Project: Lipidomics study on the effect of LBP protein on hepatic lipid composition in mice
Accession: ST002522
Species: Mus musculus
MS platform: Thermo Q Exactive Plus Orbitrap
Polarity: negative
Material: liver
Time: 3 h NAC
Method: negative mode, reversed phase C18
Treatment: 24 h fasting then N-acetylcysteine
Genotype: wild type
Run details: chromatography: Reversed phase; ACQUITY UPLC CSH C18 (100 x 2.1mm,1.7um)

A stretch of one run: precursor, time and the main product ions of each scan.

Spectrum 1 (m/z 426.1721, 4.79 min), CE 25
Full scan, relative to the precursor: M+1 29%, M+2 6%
99.9246[79.0], 100.9323[5.2], 102.8755[4.8]
115.9196[69.6], 116.9272[14.3], 118.8984[9.4]
144.9226[30.9], 194.0865[5.0], 301.2260[10.9]
381.1742[100.0], 393.0956[6.0], 404.4110[5.0]
409.1913[5.5]

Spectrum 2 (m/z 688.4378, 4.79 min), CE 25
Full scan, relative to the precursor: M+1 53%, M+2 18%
99.9248[6.1], 115.9194[5.3], 116.9277[15.3]
206.9560[4.5], 381.1737[99.1], 381.2242[4.3]
407.1889[100.0], 524.3340[4.4]

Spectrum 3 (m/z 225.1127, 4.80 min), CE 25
110.9436[22.5], 123.9116[16.4], 181.1223[19.8]
207.1015[28.3], 220.8358[13.3], 225.1135[100.0]

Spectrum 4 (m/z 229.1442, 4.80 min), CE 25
110.9381[11.0], 113.8773[11.2], 182.9546[34.5]
210.9501[15.3], 211.1342[16.6], 229.1431[100.0]

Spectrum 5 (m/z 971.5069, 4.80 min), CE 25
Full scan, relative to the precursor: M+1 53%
152.9949[100.0], 168.0326[22.0], 228.8740[39.3]
301.2102[21.6], 433.2351[36.3], 481.2386[36.4]
551.6860[19.0], 604.6582[19.7], 749.1091[16.8]
971.5044[40.5]

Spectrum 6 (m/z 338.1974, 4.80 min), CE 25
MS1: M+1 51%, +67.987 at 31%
110.9383[80.9], 115.9564[66.2], 117.0291[72.1]
144.9072[100.0], 331.6773[82.4]

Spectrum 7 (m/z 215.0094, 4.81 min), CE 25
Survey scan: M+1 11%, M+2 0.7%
214.9606[0.6], 214.9704[0.5], 215.0092[100.0]
215.0581[0.9], 215.1272[1.0]

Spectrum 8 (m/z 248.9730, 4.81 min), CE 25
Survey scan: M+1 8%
112.9846[5.9], 154.9725[0.5], 180.9117[0.6]
248.9728[100.0]

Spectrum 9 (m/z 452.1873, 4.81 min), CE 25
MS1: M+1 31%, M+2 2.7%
99.9248[90.2], 112.9841[9.8], 115.9195[86.7]
116.9275[21.1], 144.9227[33.2], 255.2327[78.4]
292.7750[10.3], 407.1896[100.0], 421.1681[10.2]

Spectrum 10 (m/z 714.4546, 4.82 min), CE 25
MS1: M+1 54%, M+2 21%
232.7659[6.8], 233.0656[7.2], 253.1098[6.6]
282.2216[6.4], 301.2255[21.0], 319.8167[8.6]
407.1896[100.0], 628.2970[7.3]

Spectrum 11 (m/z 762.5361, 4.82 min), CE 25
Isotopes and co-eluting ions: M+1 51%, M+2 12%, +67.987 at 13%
79.1716[3.3], 101.5182[4.2], 164.7680[3.4]
170.9831[3.9], 228.3127[4.8], 228.3343[6.9]
251.5136[3.8], 328.5748[5.4], 417.3420[5.0]
762.5370[100.0]

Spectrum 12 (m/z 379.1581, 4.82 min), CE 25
99.9249[21.9], 114.9325[5.0], 115.9190[10.2]
116.9275[30.3], 146.9593[4.0], 174.9554[92.0]
242.9423[14.7], 367.1546[3.8], 375.1265[3.8]
379.1565[100.0]

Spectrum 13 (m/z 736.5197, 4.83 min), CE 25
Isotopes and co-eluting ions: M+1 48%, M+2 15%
81.8347[3.3], 184.1244[1.1], 736.5192[100.0]

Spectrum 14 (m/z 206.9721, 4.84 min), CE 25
118.9920[11.7], 121.0282[5.1], 162.9820[100.0]
163.0764[4.9], 163.1119[6.7], 206.9724[48.0]

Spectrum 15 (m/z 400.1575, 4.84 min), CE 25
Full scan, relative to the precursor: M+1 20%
99.9247[83.6], 115.9198[75.1], 144.9226[24.5]
228.8201[35.1], 250.9689[25.7], 260.8467[20.8]
301.2087[31.4], 355.1586[100.0], 364.1733[46.5]

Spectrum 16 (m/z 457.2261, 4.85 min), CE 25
83.0488[14.3], 99.9249[14.3], 110.9399[10.3]
115.9196[100.0], 116.9279[13.0], 172.9528[13.4]
174.9551[21.8], 184.7960[11.1], 256.1756[10.2]
425.1343[39.6], 457.2203[18.4]

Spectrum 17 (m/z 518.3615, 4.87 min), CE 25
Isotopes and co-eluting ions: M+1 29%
140.0099[5.0], 196.0370[15.3], 200.0016[3.9]
425.0125[4.6], 511.6193[4.7], 518.3611[100.0]

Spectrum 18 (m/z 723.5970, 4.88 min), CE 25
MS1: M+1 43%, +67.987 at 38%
167.1213[10.8], 283.2646[100.0], 434.8764[14.2]
481.4224[11.8], 518.8732[11.9], 723.5959[30.3]

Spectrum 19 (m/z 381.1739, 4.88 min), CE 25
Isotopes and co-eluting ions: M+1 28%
99.9247[8.7], 100.9324[1.0], 115.9197[5.4]
116.9275[21.0], 337.1857[2.2], 351.1618[1.5]
369.1738[3.1], 377.1434[0.7], 381.1737[100.0]

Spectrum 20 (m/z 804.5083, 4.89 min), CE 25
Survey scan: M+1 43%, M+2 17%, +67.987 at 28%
86.8669[4.2], 227.8355[9.4], 255.2303[6.9]
281.2486[13.8], 301.2164[6.3], 462.8102[4.4]
630.0787[5.4], 723.6572[4.7], 736.5182[100.0]
744.5558[14.2], 779.2154[4.9]

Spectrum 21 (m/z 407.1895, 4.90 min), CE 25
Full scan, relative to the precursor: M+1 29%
99.9247[19.9], 100.9319[1.5], 115.9196[8.3]
116.9275[26.8], 227.8067[3.0], 301.2126[2.1]
363.1997[2.0], 389.1781[1.3], 403.1565[4.7]
407.1894[100.0]

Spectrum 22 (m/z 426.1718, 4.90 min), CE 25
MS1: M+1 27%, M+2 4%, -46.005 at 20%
99.9247[61.2], 107.9994[6.7], 110.9422[6.3]
115.9197[75.3], 116.9275[16.7], 144.9226[19.5]
172.1428[6.8], 217.9091[7.8], 301.2202[8.9]
381.1737[100.0]

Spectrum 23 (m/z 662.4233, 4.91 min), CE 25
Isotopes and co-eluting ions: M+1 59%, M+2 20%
100.0202[11.9], 244.3007[8.2], 301.2052[11.6]
301.2385[16.9], 367.7659[9.2], 381.1738[100.0]
407.1883[12.5]

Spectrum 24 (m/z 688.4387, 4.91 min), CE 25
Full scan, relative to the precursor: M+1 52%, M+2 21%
134.8601[16.1], 137.1495[13.0], 168.0433[13.4]
301.2267[26.9], 381.1749[100.0], 407.1899[72.7]
445.3260[14.0], 526.8818[15.3]

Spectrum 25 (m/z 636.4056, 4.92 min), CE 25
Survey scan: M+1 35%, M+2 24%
212.9407[41.5], 230.2782[46.4], 301.2071[100.0]
301.2410[57.2]

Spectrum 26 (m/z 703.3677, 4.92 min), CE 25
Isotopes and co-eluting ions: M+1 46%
87.9564[39.0], 115.9197[100.0], 158.9749[98.8]
292.1508[41.8], 454.6530[41.6], 543.4061[34.5]
614.1712[39.0]

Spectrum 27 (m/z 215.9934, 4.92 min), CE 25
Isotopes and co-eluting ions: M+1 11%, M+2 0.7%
144.0080[2.4], 215.9934[100.0]

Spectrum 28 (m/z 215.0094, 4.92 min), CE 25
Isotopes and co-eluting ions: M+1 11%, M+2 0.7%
214.9598[0.6], 215.0092[100.0], 215.0482[0.7]
215.0577[0.7], 215.1273[1.1]

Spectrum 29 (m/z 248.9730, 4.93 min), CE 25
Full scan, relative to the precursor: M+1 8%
112.9846[6.4], 154.9726[0.7], 248.9729[100.0]

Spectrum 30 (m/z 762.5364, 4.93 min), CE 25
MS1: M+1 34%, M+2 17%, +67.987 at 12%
204.0610[4.0], 228.2618[8.1], 287.6969[4.6]
741.0772[4.5], 762.5348[100.0]

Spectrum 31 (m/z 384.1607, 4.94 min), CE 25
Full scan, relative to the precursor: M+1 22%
112.9847[100.0], 117.8493[11.1], 180.9722[15.1]
228.2619[18.8], 248.8982[12.2], 301.2143[15.5]

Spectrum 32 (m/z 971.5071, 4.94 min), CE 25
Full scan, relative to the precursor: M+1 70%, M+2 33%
93.8862[17.0], 110.9329[20.1], 152.9952[100.0]
580.2256[18.3], 971.4990[35.4]

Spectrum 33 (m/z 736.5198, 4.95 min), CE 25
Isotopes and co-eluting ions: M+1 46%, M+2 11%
184.1254[1.6], 184.1426[0.8], 229.8650[0.9]
459.8076[0.9], 736.5190[100.0]

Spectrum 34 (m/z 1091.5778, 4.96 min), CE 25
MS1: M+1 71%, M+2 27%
110.9350[5.2], 115.9195[100.0], 127.8295[4.1]
158.9746[68.7], 207.8581[4.1], 228.0754[10.9]
301.2167[6.6], 866.6160[4.7], 1080.5093[4.4]

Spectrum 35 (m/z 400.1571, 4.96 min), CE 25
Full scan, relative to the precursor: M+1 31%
99.9245[86.1], 115.9194[100.0], 116.9274[24.5]
144.9223[41.3], 192.9211[21.2], 230.9777[20.0]
341.0098[19.7], 355.1592[94.5], 364.1716[37.6]

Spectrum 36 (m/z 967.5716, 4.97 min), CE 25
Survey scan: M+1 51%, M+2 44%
101.9514[11.9], 110.9386[12.3], 287.1712[12.5]
391.7292[14.4], 462.8181[11.4], 523.5339[11.9]
654.1099[12.1], 655.4229[100.0], 709.4291[14.6]
773.8178[12.0]

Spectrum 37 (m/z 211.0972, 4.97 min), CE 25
123.0802[26.5], 149.0964[20.9], 167.0707[25.8]
167.1068[56.9], 167.1430[76.3], 168.0620[20.8]
182.9541[37.8], 211.0975[100.0]

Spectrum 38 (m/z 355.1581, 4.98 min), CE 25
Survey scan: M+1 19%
99.9246[7.2], 115.9194[6.0], 116.0058[1.5]
116.9275[27.1], 311.1678[1.7], 343.1584[3.2]
355.1579[100.0]

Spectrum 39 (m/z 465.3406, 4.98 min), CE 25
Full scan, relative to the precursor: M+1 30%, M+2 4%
135.0806[0.9], 227.9617[1.5], 256.1060[1.1]
301.2327[1.7], 359.2029[1.3], 465.3413[100.0]

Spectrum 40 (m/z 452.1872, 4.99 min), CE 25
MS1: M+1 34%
99.9251[24.8], 110.9347[10.7], 111.0676[11.6]
115.9195[22.5], 166.0003[10.8], 255.2331[100.0]
262.2098[15.2], 353.1880[11.5], 407.1902[29.4]
430.0245[13.8]
